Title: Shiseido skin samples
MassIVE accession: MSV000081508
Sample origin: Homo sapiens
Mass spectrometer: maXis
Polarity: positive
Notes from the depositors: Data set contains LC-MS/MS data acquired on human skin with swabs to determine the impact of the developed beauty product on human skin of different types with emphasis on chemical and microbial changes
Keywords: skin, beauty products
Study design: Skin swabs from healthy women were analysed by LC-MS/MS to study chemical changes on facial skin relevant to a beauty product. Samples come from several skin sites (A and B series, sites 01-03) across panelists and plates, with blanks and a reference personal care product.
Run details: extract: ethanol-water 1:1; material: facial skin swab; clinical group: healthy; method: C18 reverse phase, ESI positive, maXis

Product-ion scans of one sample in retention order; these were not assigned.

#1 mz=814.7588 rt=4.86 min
strong (>30%): 544.515 543.510 272.258
medium (5-30%): 545.519 273.266
weak (<5%): 813.004 791.357 735.379 687.628 633.562 632.900 586.967 543.948 525.284 415.194 362.204 316.141 294.238 274.045 261.116 177.116 161.058 145.032

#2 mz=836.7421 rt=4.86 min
strong (>30%): 565.491 294.239
medium (5-30%): 567.506 566.493 427.358 426.852 295.244
weak (<5%): 703.064 565.591 562.974 562.481 431.270 428.854 413.267 412.391 382.104 311.203 300.737 291.225 195.045

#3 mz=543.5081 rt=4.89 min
strong (>30%): 507.493 498.481 408.057 272.259 221.138 103.076 101.062
medium (5-30%): 526.792 498.527 488.910 452.919 446.324 429.829 426.845 423.827 420.840 350.859 294.861 293.296 249.179 236.157 205.140 159.098 147.100 137.057 136.012 131.108 117.092

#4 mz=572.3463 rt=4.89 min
strong (>30%): 572.346
medium (5-30%): 570.398 570.361 569.873 556.700 536.992 533.927 517.105 502.284 479.313 465.826 441.812 425.031 403.814 390.346 359.205 356.792 354.999 312.182 308.202 297.222 289.249 217.104 189.042 147.103 133.088 124.078 89.059

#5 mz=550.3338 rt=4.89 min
strong (>30%): 550.328 548.636 103.077
medium (5-30%): 547.854 544.374 540.017 535.312 528.617 526.974 524.851 521.805 460.486 397.125 396.083 290.170 267.181 241.075 224.139 217.126 206.147 205.147 191.126 151.073 147.162 147.102 134.091 117.092 105.088

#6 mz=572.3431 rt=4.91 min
strong (>30%): 572.350 569.866 147.099 103.074
medium (5-30%): 569.825 569.333 560.801 552.983 539.307 517.314 477.867 476.168 393.291 376.953 366.862 341.211 339.186 333.813 321.195 294.240 282.865 281.183 232.134 199.049 161.121 133.085 117.096 89.060

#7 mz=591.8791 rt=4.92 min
strong (>30%): 589.400 564.202 542.823 523.268 508.977 474.255 446.062 443.014 440.006 419.843 412.790 399.185 363.343 359.166 345.244 328.199 293.206 259.139 253.148 233.062 219.124 205.158 177.079 177.056 175.129 145.067 117.094 95.045

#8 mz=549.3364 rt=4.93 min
strong (>30%): 547.337 547.293 523.996 507.024 476.120 469.316 461.476 449.106 446.505 439.342 432.761 397.010 387.844 385.190 349.189 297.138 281.186 278.101 261.128 233.066 225.044 201.128 200.099 161.114 147.104 131.107 117.092 103.074

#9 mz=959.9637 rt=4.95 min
strong (>30%): 959.957
medium (5-30%): 950.487 911.742 907.816 905.314 815.491 810.165 792.318 754.732 675.703 652.198 624.187 602.711 588.302 580.895 579.168 577.135 554.772 411.253 381.171 351.843 351.173 344.178 327.108 290.191 287.102 275.090 89.060

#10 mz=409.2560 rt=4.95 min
strong (>30%): 409.254
medium (5-30%): 406.904 390.027 389.894 370.881 361.025 360.362 352.191 350.860 348.215 347.145 343.992 341.993 341.208 334.856 329.240 299.914 294.242 283.082 280.993 267.204 257.042 215.094 195.060 195.021 165.093 124.033 123.123

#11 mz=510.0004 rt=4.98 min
strong (>30%): 507.501 498.495 463.294 412.869 398.261 350.975 261.079
medium (5-30%): 507.812 499.693 499.508 498.815 490.848 481.510 461.257 454.927 433.922 429.264 423.853 408.370 395.474 391.829 369.872 298.172 297.163 259.004 225.116 189.109 145.047

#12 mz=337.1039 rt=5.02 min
strong (>30%): 337.104 335.219
medium (5-30%): 335.180 327.918 326.131 318.276 310.845 309.902 307.118 296.962 286.913 266.843 133.104 123.045 90.059

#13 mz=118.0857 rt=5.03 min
strong (>30%): 118.087
medium (5-30%): 100.023

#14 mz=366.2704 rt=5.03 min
strong (>30%): 366.267 350.056 348.272 348.244 347.259 342.239 332.301 320.274 294.933 283.819 266.869 249.210 225.079 202.950 179.145 132.068 110.068
medium (5-30%): 357.133 350.761 349.251 348.182 333.301 242.967

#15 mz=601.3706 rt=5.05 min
strong (>30%): 601.363
medium (5-30%): 599.355 599.008 598.881 598.356 556.003 544.294 524.346 456.788 449.812 448.840 429.290 423.146 410.827 397.344 390.258 265.162 263.188 221.066 191.129 177.094 175.133 147.104 146.097 135.088 134.091 133.085 87.041

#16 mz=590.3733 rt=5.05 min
strong (>30%): 435.258 417.229 401.217 293.185 191.124 177.111 147.103 133.086 131.117 117.088 103.075
medium (5-30%): 588.324 554.823 537.241 514.814 483.313 449.275 429.848 341.215 268.189 261.150 240.150 193.103 179.059 164.105 113.071 103.095 90.071

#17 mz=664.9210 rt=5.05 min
strong (>30%): 662.469 651.027 588.283 576.371 567.277 560.754 545.669 538.337 519.803 499.921 441.230 333.198 295.916 239.898 225.081 215.139 187.112 161.116 155.102 147.099 133.088 131.073 124.082 118.094 117.087 113.102 103.075 89.059

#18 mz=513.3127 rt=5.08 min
strong (>30%): 513.316
medium (5-30%): 511.296 510.805 510.761 510.313 490.514 476.907 460.850 440.295 436.842 400.259 392.792 349.185 328.186 288.986 262.160 259.925 248.091 194.117 191.011 177.109 161.117 151.082 147.099 131.073 103.074 89.059

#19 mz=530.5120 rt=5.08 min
strong (>30%): 527.983 519.508 492.371 446.945 434.343 420.136 405.769 353.196 271.147 262.140 251.166 224.164 221.068 177.116 161.119 133.084 117.093 103.073
medium (5-30%): 528.794 483.885 429.966 325.218 271.906 207.099 205.141 162.104 147.101 131.106

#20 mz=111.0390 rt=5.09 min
strong (>30%): 100.036 97.030 88.024 79.017 77.999
medium (5-30%): 108.959 98.984 96.007 87.010

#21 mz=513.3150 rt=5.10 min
strong (>30%): 513.314
medium (5-30%): 510.836 510.814 510.307 507.494 498.492 456.816 448.283 432.447 353.826 350.855 341.160 311.372 267.111 253.158 239.199 238.183 225.020 210.082 209.137 195.098 183.102 177.107 173.055 162.120 129.094 117.092 111.114

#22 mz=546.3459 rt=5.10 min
strong (>30%): 546.346 420.828 417.057 408.863 407.484 360.886 253.163 191.128 177.113 161.119 147.100 117.093 103.075 89.062
medium (5-30%): 544.241 517.297 509.503 506.791 488.173 430.303 428.799 359.204 281.885 213.106 197.155 180.103 133.111 97.028

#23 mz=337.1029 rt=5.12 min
strong (>30%): 337.106 335.216
medium (5-30%): 335.178 310.086 307.152 306.925 290.893 289.881 282.879 252.983 250.949 248.107 244.861 180.140 161.090 121.063
weak (<5%): 335.324 319.143

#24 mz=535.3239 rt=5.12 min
strong (>30%): 535.323
medium (5-30%): 533.331 533.209 532.827 506.818 491.293 488.012 468.339 466.800 465.121 450.320 372.206 370.892 356.162 346.869 330.137 321.181 305.182 295.203 280.927 275.116 241.080 236.144 207.991 161.111 149.097 102.066 97.105

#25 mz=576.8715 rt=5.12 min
strong (>30%): 575.320 574.384 557.335 556.881 540.365 538.481 462.288 450.228 415.242 394.949 387.237 381.863 379.174 329.889 322.891 317.022 310.141 297.677 283.179 266.119 245.135 232.070 202.116 189.115 177.109 161.117 143.109 133.085

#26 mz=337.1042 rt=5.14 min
strong (>30%): 337.108 335.214 280.130
medium (5-30%): 335.058 326.175 318.974 317.234 308.905 242.942 207.061 190.126 180.043 151.093
weak (<5%): 269.830

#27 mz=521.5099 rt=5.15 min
strong (>30%): 516.501 507.496 484.917 177.115
medium (5-30%): 519.326 519.102 517.514 512.144 507.995 503.280 499.494 497.741 493.793 484.959 408.793 404.989 357.111 329.176 321.927 312.842 303.371 300.995 270.079 260.962 253.158 209.253 147.079 89.056

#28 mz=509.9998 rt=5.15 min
strong (>30%): 507.492 499.002 498.485 103.076
medium (5-30%): 507.983 507.861 506.824 498.892 490.176 459.712 455.462 453.948 446.851 418.362 413.947 411.102 395.487 383.183 379.850 365.194 364.782 333.961 312.849 229.927 224.124 186.987 147.100 87.099

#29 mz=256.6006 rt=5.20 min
strong (>30%): 245.090 236.093 221.031 135.081 107.086
medium (5-30%): 251.061 249.101 245.203 237.096 236.958 234.995 231.937 227.242 227.081 178.065 173.018 169.052 167.996 155.000 149.965 147.035 119.080 110.978 109.028
weak (<5%): 191.174 153.087

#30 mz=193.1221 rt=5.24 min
strong (>30%): 183.175 181.059 177.169 176.978 174.972 162.044 158.968 144.022 135.044 107.048
medium (5-30%): 177.050

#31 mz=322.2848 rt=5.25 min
strong (>30%): 322.286
medium (5-30%): 300.913 299.926 281.896 279.182 272.892 270.947 197.015 112.087 95.061
weak (<5%): 299.132

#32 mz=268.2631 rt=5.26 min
strong (>30%): 268.266
medium (5-30%): 251.964 251.190 248.241 237.070 233.899 209.071 115.963
weak (<5%): 219.071

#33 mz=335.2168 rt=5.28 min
strong (>30%): 335.220
medium (5-30%): 317.283 303.884 272.937 272.895 271.127 259.083 258.911 195.098 177.089
weak (<5%): 317.215 134.091

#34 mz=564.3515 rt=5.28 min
strong (>30%): 564.350
medium (5-30%): 562.374 562.334 561.861 561.245 554.951 491.281 471.294 451.001 447.254 444.283 443.064 425.840 422.278 417.249 411.851 409.855 391.232 359.209 347.203 343.199 341.220 310.845 289.180 145.080 118.098 117.088 103.076

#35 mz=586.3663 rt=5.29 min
strong (>30%): 584.863 584.351 583.057 580.338 567.250 549.379 498.457 450.933 439.814 430.837 414.233 380.798 360.004 272.882 271.002 265.886 233.118 187.095 183.097 175.128 167.024 135.090 133.095 131.105 131.076 117.090 103.074 89.058

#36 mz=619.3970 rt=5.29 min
strong (>30%): 617.880 617.842 617.353 617.016 588.990 561.336 543.370 535.287 525.302 488.950 461.835 454.825 449.257 444.118 366.889 352.243 337.213 298.186 289.180 265.138 259.181 257.126 209.128 181.057 157.125 147.102 117.089 103.075

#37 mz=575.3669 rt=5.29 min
strong (>30%): 573.314 572.946 539.323 533.344 518.947 495.012 472.088 447.277 446.116 439.289 438.789 349.815 343.851 333.191 331.176 267.178 249.175 191.126 178.110 161.113 147.109 133.087 131.088 131.069 117.092 103.077 89.058 83.088

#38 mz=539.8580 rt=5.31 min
strong (>30%): 529.395 507.504 500.832 483.808 475.446 454.361 439.833 433.238 424.012 398.846 395.478 375.898 359.123 285.159 279.934 279.178 243.132 235.097 220.157 191.130 177.110 161.115 160.115 147.112 133.089 117.092 103.074 89.062

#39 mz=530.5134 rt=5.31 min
strong (>30%): 528.314 528.265 507.500 490.808 489.478 486.205 480.485 470.842 437.780 417.187 405.846 404.491 404.019 299.184 235.152 206.993 182.097 177.108 175.128 133.084 117.093 103.076 98.044
medium (5-30%): 391.233 389.043 307.209 298.181 192.130

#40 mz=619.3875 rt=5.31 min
strong (>30%): 599.969 579.346 539.995 478.823 461.290 447.845 446.794 445.428 444.013 411.942 399.859 383.265 379.217 323.211 317.205 311.195 290.680 272.922 267.941 227.921 219.160 201.131 177.112 161.122 155.105 133.086 122.100 89.049

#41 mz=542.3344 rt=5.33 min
strong (>30%): 542.338 103.076
medium (5-30%): 540.358 539.906 539.825 516.517 512.925 507.507 487.993 483.792 450.769 434.791 430.838 392.839 365.372 357.219 343.094 295.800 285.167 273.138 259.178 199.129 188.043 187.108 161.120 159.076 117.087 89.061

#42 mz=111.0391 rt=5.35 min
strong (>30%): 108.017 88.040 88.022 87.006 74.975 74.930
medium (5-30%): 79.019

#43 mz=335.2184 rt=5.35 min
strong (>30%): 335.221
weak (<5%): 333.155 332.099 328.897 311.918 310.899 304.008 301.973 300.181 297.130 287.074 277.963 256.163 253.087 250.105 239.246 239.098 226.960 181.062

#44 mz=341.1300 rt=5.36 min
strong (>30%): 341.128 190.954 172.945
medium (5-30%): 339.250 325.159 323.161 323.125 316.815 311.873 307.136 306.121 305.118 293.221 275.890 261.177 259.155 256.895 208.963 190.835 174.980 173.001 163.073 154.933 150.103 137.927 136.924 85.101
weak (<5%): 189.866

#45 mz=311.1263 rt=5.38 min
strong (>30%): 311.126
medium (5-30%): 294.144 193.065 142.939
weak (<5%): 293.212 292.910 290.906 268.266 265.218 257.183 251.226 242.245 195.140 151.110 97.063 96.091

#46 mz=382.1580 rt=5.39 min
strong (>30%): 360.142 359.138 341.129
medium (5-30%): 382.163 379.124 378.176 378.153 377.165 363.127 362.017 347.258 346.151 345.130 343.127 342.139 332.918 323.119 311.367 308.176 305.112 302.901 289.145 280.266 277.132 232.970 208.983 190.952 136.920

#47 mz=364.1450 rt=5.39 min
strong (>30%): 362.324 359.145 341.129 323.115 214.984 196.979 192.872 190.953 172.943
medium (5-30%): 364.148 360.147 353.186 346.870 344.876 344.125 342.689 333.881 327.110 272.833 264.927 262.164 246.870 239.888 225.146 189.136 179.148 176.972 154.934

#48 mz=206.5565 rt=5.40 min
strong (>30%): 105.033
medium (5-30%): 204.055 198.015 197.013 195.050 179.002 160.989 128.147 107.040 106.036
weak (<5%): 163.066

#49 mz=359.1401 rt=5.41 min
strong (>30%): 359.140 341.132 190.953
medium (5-30%): 343.176 342.139 323.120 305.117 271.930 241.939 208.964 136.919
weak (<5%): 354.711 342.412 342.042 339.239 324.127 313.199 302.199 241.140 226.165 219.035 215.128 169.191 169.123 154.927 151.123 129.068 123.048

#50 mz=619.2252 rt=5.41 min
strong (>30%): 619.222 469.047
medium (5-30%): 470.044 451.031 389.088 371.077 345.064 205.017 179.002
weak (<5%): 617.349 597.296 497.182 458.759 452.042 451.063 423.269 407.053 398.224 372.078 309.048 259.118 232.029 227.921 227.096 206.974 197.010 160.978 149.058

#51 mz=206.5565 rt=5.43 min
strong (>30%): 204.055 160.993 105.035
medium (5-30%): 205.004 195.046 189.042 179.003 170.954 105.070
